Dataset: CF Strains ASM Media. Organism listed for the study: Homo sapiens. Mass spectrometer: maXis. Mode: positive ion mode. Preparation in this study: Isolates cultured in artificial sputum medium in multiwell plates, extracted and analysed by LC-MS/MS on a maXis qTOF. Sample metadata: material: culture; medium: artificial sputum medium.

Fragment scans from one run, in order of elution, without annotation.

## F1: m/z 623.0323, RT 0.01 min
143.0287 29, 168.9997 16, 185.9837 17, 216.9873 18, 311.9509 17, 331.9620 24, 349.9716 17, 351.9649 18, 356.9602 18, 393.9782 29, 413.9810 30, 455.9880 24, 458.4041 16, 477.9887 41, 540.0078 100, 541.0075 25, 558.0181 34, 623.0325 78

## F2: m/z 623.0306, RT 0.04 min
147.9558 12, 209.9705 13, 247.9293 17, 267.9543 12, 274.9326 13, 289.9398 22, 331.9558 23, 342.0587 15, 413.9809 21, 415.9705 18, 455.9900 13, 457.9814 19, 475.9903 23, 477.9868 44, 540.0021 62, 541.0156 18, 558.0129 38, 623.0311 100

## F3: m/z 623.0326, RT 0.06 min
74.9588 14, 333.0055 14, 349.9678 20, 351.9505 13, 354.9361 13, 393.9743 26, 411.9839 19, 413.9777 13, 415.9683 18, 455.9910 20, 457.9884 12, 475.9960 20, 476.9959 14, 477.9875 17, 540.0052 54, 542.0165 12, 558.0128 27, 623.0299 100

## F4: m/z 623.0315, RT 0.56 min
311.9441 13, 329.9441 21, 331.9469 26, 332.9613 13, 351.9588 26, 393.9755 16, 411.9871 22, 414.9649 17, 433.9856 16, 455.9868 26, 457.9971 16, 475.9957 17, 477.9872 19, 520.0063 17, 540.0051 100, 541.0078 23, 558.0181 27, 623.0296 87

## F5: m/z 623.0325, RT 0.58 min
125.9897 31, 262.9164 17, 287.9465 19, 329.9560 16, 354.9517 18, 356.0594 17, 413.9763 22, 415.9685 28, 455.9952 19, 457.9788 29, 475.9932 23, 477.9930 21, 493.9984 16, 540.0087 95, 541.0083 21, 558.0148 41, 560.0068 18, 623.0286 100

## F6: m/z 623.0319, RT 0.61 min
125.9930 11, 228.9753 11, 268.9653 10, 269.9385 17, 294.8378 11, 320.0641 11, 393.9742 14, 394.9665 17, 475.9823 12, 477.9871 18, 478.0514 12, 494.0250 11, 540.0058 100, 541.0013 14, 558.0159 20, 559.0084 13, 604.6387 11, 623.0312 75

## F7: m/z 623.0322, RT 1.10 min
249.8205 13, 309.0509 13, 311.9496 14, 352.9417 13, 353.9598 18, 373.9593 15, 393.9695 36, 413.9796 15, 415.9690 21, 455.9947 30, 477.9892 37, 478.0327 18, 478.9934 13, 494.0005 19, 540.0089 99, 541.0092 13, 558.0128 41, 623.0323 100

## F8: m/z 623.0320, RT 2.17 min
144.0004 13, 228.9664 13, 248.9132 14, 251.0062 14, 267.9436 16, 393.9709 17, 413.9814 28, 455.9888 14, 457.9926 21, 476.0148 23, 477.9859 38, 494.0693 13, 496.8569 15, 540.0032 100, 541.0132 18, 558.0170 15, 558.1089 13, 623.0310 94

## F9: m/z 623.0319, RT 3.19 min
186.9617 43, 226.0282 27, 331.9554 35, 351.9568 26, 352.9420 32, 393.9750 39, 413.9731 54, 415.9656 27, 455.9908 39, 475.9973 29, 477.9900 61, 478.9897 27, 540.0082 98, 540.1010 33, 541.0009 29, 558.0243 31, 621.2087 25, 623.0330 100

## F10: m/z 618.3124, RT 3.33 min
86.0957 36, 87.0630 45, 199.1104 35, 200.1130 42, 227.1032 51, 228.1037 34, 246.1109 37, 283.1497 35, 374.8303 41, 435.3241 35, 456.0000 54, 465.9856 36, 475.9913 35, 477.8085 35, 477.9921 68, 480.1186 36, 540.0082 41, 558.0150 100

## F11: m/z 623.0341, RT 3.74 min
120.0812 35, 153.0674 23, 204.0932 22, 279.0837 21, 292.9331 26, 309.9611 20, 332.9406 21, 351.9636 27, 393.9676 55, 411.9804 20, 415.9705 29, 475.9901 42, 477.9949 33, 540.0048 83, 541.0624 20, 558.0195 48, 602.0291 27, 623.0319 100

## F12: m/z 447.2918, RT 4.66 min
102.0913 16, 115.0389 14, 120.0825 12, 133.0668 17, 137.0471 16, 145.0495 14, 163.0120 13, 182.0493 14, 195.1345 12, 207.0229 14, 252.8805 14, 271.0788 17, 304.9444 15, 314.7802 12, 316.1607 12, 318.9769 12, 354.9913 12, 447.2924 100

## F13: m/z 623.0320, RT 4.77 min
125.9945 24, 165.0130 20, 253.0450 22, 299.0272 22, 331.9586 33, 354.0445 23, 415.9722 23, 455.9839 27, 456.0666 21, 457.9813 21, 475.9931 29, 477.9911 41, 495.9894 22, 528.8192 22, 540.0085 32, 541.0052 29, 558.0074 32, 623.0337 100

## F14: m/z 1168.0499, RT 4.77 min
133.1494 12, 207.0544 13, 247.0470 100, 248.0530 24, 269.0307 9, 288.0713 24, 315.3558 11, 318.3454 9, 393.1919 11, 472.1118 11, 491.0255 13, 670.0724 9, 814.9694 11, 943.9913 12, 945.0017 11, 953.3649 9, 980.8610 13, 1048.9795 13

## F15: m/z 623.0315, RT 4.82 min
145.0184 29, 207.7759 28, 216.1187 29, 269.9328 26, 298.0313 25, 333.2236 26, 371.9632 31, 393.9626 65, 403.2675 31, 413.9881 25, 455.9844 25, 475.9834 45, 478.0652 27, 480.2800 28, 537.6559 26, 540.0023 54, 558.0219 33, 623.0353 100

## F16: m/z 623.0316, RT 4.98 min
289.9548 25, 331.9400 27, 333.9531 25, 353.2144 29, 354.9463 25, 374.9494 28, 393.9666 61, 405.0215 26, 413.9816 36, 414.7526 30, 415.9725 38, 458.0467 26, 475.9881 38, 477.9845 45, 540.0061 75, 540.9973 46, 558.0169 59, 623.0360 100

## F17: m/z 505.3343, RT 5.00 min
80.9513 16, 136.9284 19, 151.0230 10, 164.9178 12, 170.9980 9, 195.0678 10, 239.1475 13, 241.1220 16, 256.8981 10, 273.1642 12, 286.8442 11, 354.9874 10, 369.1941 10, 373.0196 10, 376.2130 12, 463.1617 11, 474.1003 11, 505.3356 100

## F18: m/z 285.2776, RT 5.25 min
86.9536 16, 91.0586 12, 98.9781 15, 104.0793 11, 130.0669 26, 149.0096 17, 159.0685 100, 160.0747 15, 167.0826 11, 172.0761 34, 173.0847 20, 184.0746 17, 185.0828 16, 186.0920 13, 197.0887 13, 198.0910 20, 215.1233 12, 270.1848 74

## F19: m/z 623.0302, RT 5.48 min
120.0058 26, 125.0065 25, 146.0038 26, 248.9763 26, 262.8617 26, 315.9521 25, 331.9690 30, 393.9711 53, 415.9795 25, 455.9810 33, 475.9915 30, 477.9878 50, 537.9962 27, 540.0050 100, 540.9977 28, 558.0167 28, 621.4363 23, 623.0309 80

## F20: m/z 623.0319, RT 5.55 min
111.0970 22, 151.0597 21, 206.9714 22, 251.7154 20, 287.9464 55, 351.2187 22, 351.9721 21, 457.9788 35, 476.0006 25, 477.9921 43, 500.0880 22, 505.4946 21, 540.0071 88, 540.0871 21, 558.0155 55, 611.5801 22, 621.4214 62, 623.0308 100

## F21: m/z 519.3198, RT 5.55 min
76.8951 11, 115.0346 11, 140.0890 11, 144.9250 11, 159.0643 14, 177.0078 14, 177.0845 12, 246.8820 10, 260.1651 100, 261.1693 21, 262.1790 12, 267.9948 11, 275.0634 12, 339.0656 15, 346.8921 15, 378.9866 15, 380.2841 11, 428.0264 10

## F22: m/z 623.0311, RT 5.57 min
164.0542 17, 248.9696 12, 265.0449 12, 290.9189 12, 300.8620 13, 308.1219 12, 409.1624 17, 421.1124 14, 455.0099 13, 455.9962 13, 475.9887 12, 477.9866 27, 492.9388 15, 540.0060 63, 558.0186 18, 610.2975 13, 621.4167 75, 623.0269 100

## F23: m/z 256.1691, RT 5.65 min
98.9762 10, 103.0537 11, 110.9797 12, 119.0886 12, 130.0641 11, 159.0681 34, 169.8096 11, 172.0751 100, 172.8565 12, 173.0793 44, 182.8309 10, 183.0693 13, 183.0998 11, 184.0758 48, 185.0844 9, 198.0930 9, 210.0879 18, 256.1703 23

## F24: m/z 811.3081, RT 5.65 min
409.1630 5, 410.1631 6, 425.1344 100, 426.1416 28, 427.1343 12, 427.1865 5

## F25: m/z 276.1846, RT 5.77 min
120.0458 26, 130.0651 26, 144.0426 27, 158.0616 55, 159.0695 96, 162.0545 15, 172.0754 100, 173.0808 39, 176.0690 22, 183.0730 17, 186.0490 15, 198.0900 28, 200.1064 36, 201.1062 17, 214.1187 17, 242.1564 17, 274.1796 49, 276.1823 26

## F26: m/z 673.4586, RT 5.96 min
99.0810 14, 117.0886 15, 234.1815 15, 280.1041 15, 337.2365 22, 338.2377 12, 341.2087 45, 352.2179 13, 357.1983 18, 358.2272 11, 359.2185 100, 360.2198 24, 360.2656 14, 361.2277 27, 376.1747 14, 377.2164 14, 509.0720 12, 543.0663 12

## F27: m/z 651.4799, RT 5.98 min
164.9364 9, 223.8608 12, 243.0210 13, 258.1839 9, 285.1670 10, 323.2909 8, 335.2191 13, 336.2166 10, 337.2340 100, 338.2342 20, 339.2377 9, 352.2216 10, 361.2170 9, 398.1542 9, 409.1689 11, 419.1202 8, 433.1454 9, 468.7661 8

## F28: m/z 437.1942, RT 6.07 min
104.0590 14, 152.0435 16, 157.1073 10, 169.0386 18, 170.0299 10, 184.0748 11, 186.9148 11, 211.1244 11, 213.0205 12, 223.1623 16, 262.1758 10, 278.8512 14, 298.2371 11, 343.1186 12, 347.8331 13, 371.3018 10, 434.2920 14, 437.1899 100

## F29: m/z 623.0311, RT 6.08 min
164.9568 31, 208.1312 31, 252.9311 32, 321.8341 29, 335.2144 33, 352.9456 51, 393.9750 50, 406.1025 30, 438.1856 29, 455.9910 49, 470.0796 31, 475.9797 59, 477.9898 56, 479.0106 30, 540.0062 79, 558.0170 60, 620.3518 30, 623.0333 100

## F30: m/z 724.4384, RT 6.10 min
296.3300 4, 311.3024 15, 312.3073 5, 313.3558 12, 437.1928 100, 438.1973 46, 439.1996 12

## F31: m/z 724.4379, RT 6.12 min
119.0831 5, 175.0352 5, 226.9287 4, 294.2778 6, 304.3235 5, 311.3097 16, 312.3016 5, 313.3569 27, 314.3644 10, 324.8726 5, 371.7234 5, 392.1993 5, 436.8104 5, 437.1924 100, 438.1969 30, 439.2003 11, 440.2029 5, 579.5369 5

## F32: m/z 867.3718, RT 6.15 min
247.2944 11, 258.8615 7, 285.0159 6, 300.0145 7, 411.0850 7, 437.1892 12, 451.3074 7, 453.1671 100, 453.2267 6, 454.1648 39, 455.1640 13, 455.2687 6, 456.1599 6, 456.6652 6, 537.4755 7, 578.0541 6, 745.0244 6, 825.0331 7

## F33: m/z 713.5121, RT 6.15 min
117.0905 32, 135.0831 11, 175.1324 10, 189.0871 11, 211.2024 10, 218.9626 10, 229.0777 10, 261.0665 11, 282.2778 39, 299.2300 10, 299.3064 100, 300.3068 11, 362.1809 11, 397.2542 10, 437.1935 25, 440.1860 11, 531.0155 10, 659.3055 10

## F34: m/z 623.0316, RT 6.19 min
191.9625 30, 244.9056 24, 249.9837 30, 264.3333 25, 268.9229 24, 270.9773 24, 292.9235 28, 320.2193 28, 393.9719 37, 413.9846 29, 455.9840 54, 456.0663 27, 457.9913 26, 477.9908 64, 540.0034 91, 558.0236 33, 559.0101 35, 623.0327 100

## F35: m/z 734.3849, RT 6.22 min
175.1368 7, 184.0704 13, 217.1515 6, 234.1876 6, 272.3208 6, 277.1477 7, 314.2868 6, 320.1811 6, 321.1891 6, 349.0132 7, 361.1944 7, 415.2631 6, 437.1920 100, 438.1962 34, 439.2023 10, 449.2281 6, 495.2589 7, 645.0059 6

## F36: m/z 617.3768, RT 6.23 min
123.1224 13, 204.9005 14, 258.1840 11, 269.9412 13, 277.1390 14, 292.9161 13, 319.1582 11, 320.1835 100, 321.1837 33, 322.1848 11, 325.1629 12, 413.2685 14, 429.1871 11, 437.1930 17, 455.9733 11, 473.8844 15, 494.8741 12, 519.0731 13

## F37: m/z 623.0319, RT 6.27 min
147.0626 29, 150.0646 28, 164.9185 25, 266.9390 27, 289.9467 40, 332.2517 25, 393.9735 53, 413.9637 36, 415.9653 46, 419.8163 25, 457.9815 25, 475.9871 27, 477.9917 59, 491.3073 27, 540.0082 94, 546.4857 31, 558.0157 74, 623.0342 100

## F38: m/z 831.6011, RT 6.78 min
98.9841 12, 107.0921 13, 115.0752 12, 117.0937 20, 135.0994 15, 175.1321 19, 184.0724 100, 233.1788 19, 342.1621 12, 351.3418 15, 399.2061 16, 421.3249 12, 439.1317 13, 452.1019 13, 502.2917 13, 538.3886 14, 601.0422 13, 691.0856 18

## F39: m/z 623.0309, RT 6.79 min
152.9715 24, 161.1318 27, 244.9214 27, 264.2689 24, 267.9396 27, 288.9559 30, 331.9527 33, 348.0223 26, 371.9764 28, 395.9632 31, 455.9855 56, 477.9908 53, 538.6053 25, 539.9997 100, 541.0059 27, 544.1277 25, 558.0073 33, 623.0314 93

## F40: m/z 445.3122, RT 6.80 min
115.0325 10, 121.1037 10, 133.0990 10, 142.9504 10, 224.8851 9, 232.9663 11, 264.2689 8, 303.1975 9, 327.8100 10, 331.2308 10, 333.1437 9, 348.2226 11, 371.2598 8, 380.9047 10, 385.1881 18, 393.2432 13, 433.0172 12, 445.3154 100

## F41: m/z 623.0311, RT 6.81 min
127.0037 23, 226.9347 27, 269.9380 23, 285.1771 21, 296.3281 24, 310.9916 27, 351.9606 33, 352.9719 27, 353.9548 25, 393.9700 43, 399.1743 22, 411.4157 23, 413.9755 35, 476.0207 31, 477.9904 67, 540.0107 86, 558.0153 47, 623.0310 100

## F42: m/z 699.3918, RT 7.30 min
95.0158 9, 169.1211 9, 171.1461 10, 184.0712 32, 189.1498 11, 211.1300 15, 315.1032 22, 321.2600 8, 333.1195 12, 371.1981 8, 407.2794 24, 408.2779 21, 503.2473 24, 553.3381 21, 554.3405 8, 603.5270 9, 697.0234 8, 699.3915 100

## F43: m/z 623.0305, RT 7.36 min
120.0124 25, 144.8318 26, 184.0938 22, 196.0381 22, 247.0102 22, 256.9047 24, 264.2631 28, 303.1837 23, 309.1732 27, 393.9699 32, 437.9245 22, 475.9976 26, 477.9890 54, 526.2839 23, 540.0061 79, 541.0032 27, 558.0249 39, 623.0297 100

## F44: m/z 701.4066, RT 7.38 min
111.0425 9, 139.0792 10, 156.9902 10, 164.9236 9, 169.0489 10, 184.0747 100, 242.2811 10, 277.2966 9, 315.1049 9, 360.2693 11, 407.2732 22, 442.3282 9, 503.2452 14, 526.2785 13, 531.2996 12, 564.5182 9, 605.5876 14, 699.3843 30

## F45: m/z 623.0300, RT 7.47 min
53.9243 20, 77.0435 19, 331.9588 21, 351.9630 22, 353.9590 48, 373.9765 17, 393.9732 24, 395.9557 19, 413.9677 21, 455.9865 35, 475.9908 44, 477.9928 56, 478.9924 20, 493.9986 27, 540.0071 100, 541.0072 19, 558.0205 55, 623.0337 62

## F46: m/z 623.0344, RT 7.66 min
226.1629 23, 243.1175 26, 243.2911 28, 289.9403 41, 295.2924 25, 352.9498 23, 379.2425 25, 393.9664 26, 475.9886 31, 477.9889 45, 523.3629 46, 524.3510 35, 540.0015 100, 541.0150 29, 558.0193 31, 620.4294 37, 621.4521 31, 623.0282 79

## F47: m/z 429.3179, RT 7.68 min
110.9379 10, 144.0841 8, 149.0171 6, 164.1411 7, 168.0865 6, 181.1337 8, 188.0637 7, 272.0456 7, 299.1479 6, 324.1890 7, 324.3221 9, 325.3353 14, 335.1863 6, 337.1143 6, 346.3227 7, 379.2233 6, 410.3297 9, 429.3217 100

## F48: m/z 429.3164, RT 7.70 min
109.1031 14, 125.1223 9, 139.1144 9, 144.0363 13, 158.8940 12, 177.0318 10, 187.0427 11, 204.9262 12, 242.2782 11, 243.1670 9, 301.1072 12, 311.3513 10, 324.3212 9, 324.3642 9, 350.2697 9, 352.3039 10, 380.2806 12, 429.3176 100

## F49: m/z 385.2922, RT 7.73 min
79.0561 10, 127.1179 11, 128.0475 8, 135.1201 7, 153.1288 10, 175.0562 9, 243.1389 10, 282.2807 9, 297.0026 7, 297.2801 7, 310.2157 12, 324.3277 30, 325.3303 7, 327.0762 9, 327.3926 7, 383.3372 7, 383.3917 8, 385.2950 100

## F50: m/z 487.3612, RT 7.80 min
196.8628 9, 217.0815 10, 226.1567 11, 244.8654 6, 253.2094 7, 267.1950 8, 293.1951 8, 310.2647 9, 335.9834 8, 340.0253 10, 364.2912 9, 386.2695 6, 451.3371 7, 453.1337 7, 453.3241 12, 455.2434 6, 484.3223 8, 487.3611 100

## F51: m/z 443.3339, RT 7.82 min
81.0695 15, 94.0341 13, 103.1021 12, 114.1240 15, 119.0973 12, 193.0437 9, 227.1862 13, 283.1531 11, 293.1747 13, 311.2528 10, 312.1899 8, 340.3175 17, 341.3216 12, 372.2831 9, 385.1959 9, 387.4502 8, 440.3279 9, 443.3335 100

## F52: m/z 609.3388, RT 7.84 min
90.9771 9, 106.9625 13, 197.1642 8, 210.0139 9, 210.0456 8, 215.0243 7, 258.8775 7, 271.8847 8, 279.1468 9, 314.9814 7, 353.0504 8, 415.7291 9, 466.4149 11, 503.2626 7, 504.4763 10, 605.5340 9, 607.3893 8, 609.3391 100

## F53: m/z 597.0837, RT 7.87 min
119.0866 11, 143.1241 10, 155.0116 9, 184.1694 10, 233.0393 9, 238.2603 9, 254.2070 10, 265.1285 11, 265.2719 10, 298.1482 9, 306.1644 10, 323.1946 10, 340.3263 10, 357.2350 9, 377.2476 10, 391.1806 12, 425.2668 10, 597.0835 100

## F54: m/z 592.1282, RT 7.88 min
162.9919 13, 184.0696 11, 215.0332 12, 215.0827 10, 244.1103 10, 307.0903 10, 337.0594 11, 343.0895 12, 387.0125 10, 405.0341 19, 442.9560 11, 481.0572 13, 485.3076 10, 575.1007 100, 575.7582 9, 576.1024 41, 577.1064 15, 589.3900 12

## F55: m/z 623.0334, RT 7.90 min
127.9914 22, 131.1638 25, 135.1203 21, 229.1233 22, 245.9370 25, 252.2681 36, 269.9710 21, 287.9469 22, 314.9360 23, 353.9553 21, 396.3205 22, 415.9793 23, 448.2223 21, 477.9879 30, 540.0049 100, 558.0172 31, 600.4144 22, 623.0351 50

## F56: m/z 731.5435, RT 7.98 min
60.9661 6, 68.9703 6, 85.0678 7, 151.1527 6, 166.0181 7, 183.0515 6, 184.0730 100, 374.2188 9, 376.2451 7, 377.1995 6, 377.2653 54, 377.3191 6, 377.3517 9, 378.2670 33, 547.3135 6, 563.3383 6, 590.5297 10, 591.5365 8

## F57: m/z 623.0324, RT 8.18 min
155.0090 22, 193.1377 22, 264.2684 23, 289.9604 22, 290.9327 20, 311.0076 25, 319.0517 20, 349.9572 35, 351.9724 26, 353.1663 19, 455.9837 24, 456.9842 20, 477.9925 50, 478.9883 19, 540.0083 100, 558.0213 43, 621.4221 18, 623.0300 66

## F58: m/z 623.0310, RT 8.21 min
119.1494 27, 189.1637 29, 227.9210 25, 242.2812 24, 288.9323 25, 340.3224 31, 359.1120 24, 371.9764 25, 373.9607 27, 413.9767 25, 415.9730 29, 477.9911 34, 517.9234 25, 520.2513 25, 540.0065 100, 558.0178 37, 621.4297 27, 623.0365 31

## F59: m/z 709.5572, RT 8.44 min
184.0717 5, 353.2661 100, 354.2695 32, 378.3421 5, 379.2812 91, 379.3369 7, 380.2837 27, 381.2873 7, 478.0692 4

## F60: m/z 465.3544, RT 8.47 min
150.9693 9, 155.0683 11, 159.0091 9, 184.9496 11, 186.0868 9, 186.8523 9, 216.1040 7, 220.1761 12, 253.0860 8, 311.2913 24, 316.2067 8, 328.3211 10, 352.2588 10, 353.2241 13, 368.3496 14, 407.1364 9, 462.4735 8, 465.3541 100

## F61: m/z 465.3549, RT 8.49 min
85.0641 9, 107.0366 9, 117.0906 8, 135.1133 11, 137.0682 11, 186.9448 9, 275.0900 9, 275.1229 11, 278.1481 10, 291.2109 9, 311.2934 11, 349.2213 8, 368.3532 33, 378.6929 10, 389.1427 13, 448.3398 11, 463.3361 8, 465.3553 100

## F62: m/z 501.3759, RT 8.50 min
87.0446 13, 120.0800 15, 142.9527 11, 147.1062 12, 149.0194 12, 149.0583 10, 169.0542 12, 235.0981 9, 247.0259 9, 279.0672 10, 337.2966 12, 339.2013 11, 380.2883 10, 397.2189 10, 417.4333 12, 498.3517 10, 499.3418 9, 501.3764 100

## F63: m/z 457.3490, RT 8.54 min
109.0976 11, 112.9927 6, 160.0208 7, 184.0693 13, 197.0468 10, 212.0988 9, 242.2902 8, 313.2760 15, 344.2203 8, 352.3597 10, 378.3057 9, 394.3513 8, 401.2817 7, 419.2868 6, 442.3656 9, 455.1244 8, 455.1667 7, 457.3491 100

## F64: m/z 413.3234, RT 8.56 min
81.0695 9, 107.0817 10, 124.9999 10, 130.0617 9, 172.0577 8, 184.0706 6, 191.1481 6, 195.0708 7, 219.1126 7, 221.1535 8, 247.2444 6, 264.2688 7, 275.2644 7, 301.1352 8, 326.0989 9, 396.4068 6, 411.3066 8, 413.3226 100

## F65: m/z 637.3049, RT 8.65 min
174.1815 11, 239.0477 14, 252.2665 23, 264.2657 23, 283.2602 11, 337.0250 36, 338.0205 13, 371.2368 13, 393.0865 13, 428.2856 11, 469.0995 16, 469.1665 12, 525.1791 51, 526.1750 24, 581.2433 100, 582.2438 41, 583.2437 13, 637.3065 26

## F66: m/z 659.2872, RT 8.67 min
106.0517 8, 161.0990 7, 193.1266 9, 240.1663 10, 249.1204 8, 261.1630 11, 264.2696 7, 267.1186 17, 306.8185 8, 321.8307 9, 326.1889 11, 326.2751 9, 415.1659 11, 433.2324 8, 527.1749 7, 582.2486 13, 583.2462 9, 659.2893 100

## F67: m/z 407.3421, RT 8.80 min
91.9047 18, 116.0518 16, 120.0784 11, 121.0796 11, 125.0022 14, 128.9827 16, 143.0027 14, 161.1621 10, 182.0807 11, 184.0731 28, 184.1018 16, 186.9855 14, 190.0916 12, 192.9996 12, 197.9465 10, 264.2731 21, 291.1938 14, 407.3417 100

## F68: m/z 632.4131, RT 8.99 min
137.1333 20, 174.1291 18, 205.0656 24, 242.2905 18, 271.1543 19, 301.0727 21, 301.2057 23, 359.1610 19, 460.2660 36, 460.7185 23, 461.2729 19, 462.2729 26, 502.2701 20, 527.2435 22, 572.3939 49, 573.3882 30, 629.4796 26, 632.4144 100

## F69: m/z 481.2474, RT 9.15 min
157.0947 11, 159.0792 10, 172.0028 12, 175.0876 10, 186.0921 10, 199.1170 15, 239.2335 13, 258.9316 13, 270.1925 11, 275.0769 17, 302.0595 11, 303.1626 11, 326.2944 15, 409.3253 13, 434.3414 11, 443.0346 12, 454.6960 10, 481.2448 100

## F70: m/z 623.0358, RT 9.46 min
87.0446 46, 145.0879 26, 264.2711 100, 265.2708 34, 266.1346 26, 284.9322 25, 292.2960 24, 326.3111 32, 331.9481 23, 351.2563 31, 395.9245 26, 415.9766 25, 477.9889 27, 540.0045 61, 559.0318 30, 606.3564 24, 607.3896 24, 623.0367 98

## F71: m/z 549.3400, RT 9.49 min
91.0586 21, 105.0672 19, 165.0538 19, 165.1177 19, 183.0643 39, 200.0805 19, 264.2697 47, 264.3077 34, 282.2789 26, 313.2938 19, 355.2312 20, 434.2478 22, 435.2448 26, 439.2300 24, 491.3427 26, 546.3766 100, 547.3757 23, 549.3329 66

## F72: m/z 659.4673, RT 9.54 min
105.0691 12, 167.0671 11, 177.1161 12, 201.1079 11, 210.0771 16, 249.0730 11, 264.2609 11, 266.1397 11, 278.1311 9, 278.2769 9, 311.2876 11, 335.3238 10, 355.1184 14, 467.3773 10, 629.4697 10, 657.1694 14, 657.3591 10, 659.4670 100

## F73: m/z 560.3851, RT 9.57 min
131.0701 64, 143.0144 52, 149.0580 62, 155.0855 70, 157.1171 52, 177.0879 72, 197.0822 79, 198.0777 56, 200.1308 57, 207.1027 65, 227.0751 55, 282.1802 65, 347.1367 87, 391.2151 65, 403.2066 90, 448.3600 52, 459.2673 100, 459.3193 63

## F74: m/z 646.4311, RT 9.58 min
137.1307 9, 205.0937 9, 207.1399 13, 223.0954 12, 234.1473 15, 252.2688 15, 262.1400 17, 280.1559 12, 281.1601 14, 343.9546 10, 452.3253 9, 474.2874 17, 534.3032 13, 586.4055 10, 588.4180 9, 589.3677 11, 644.5204 9, 646.4266 100
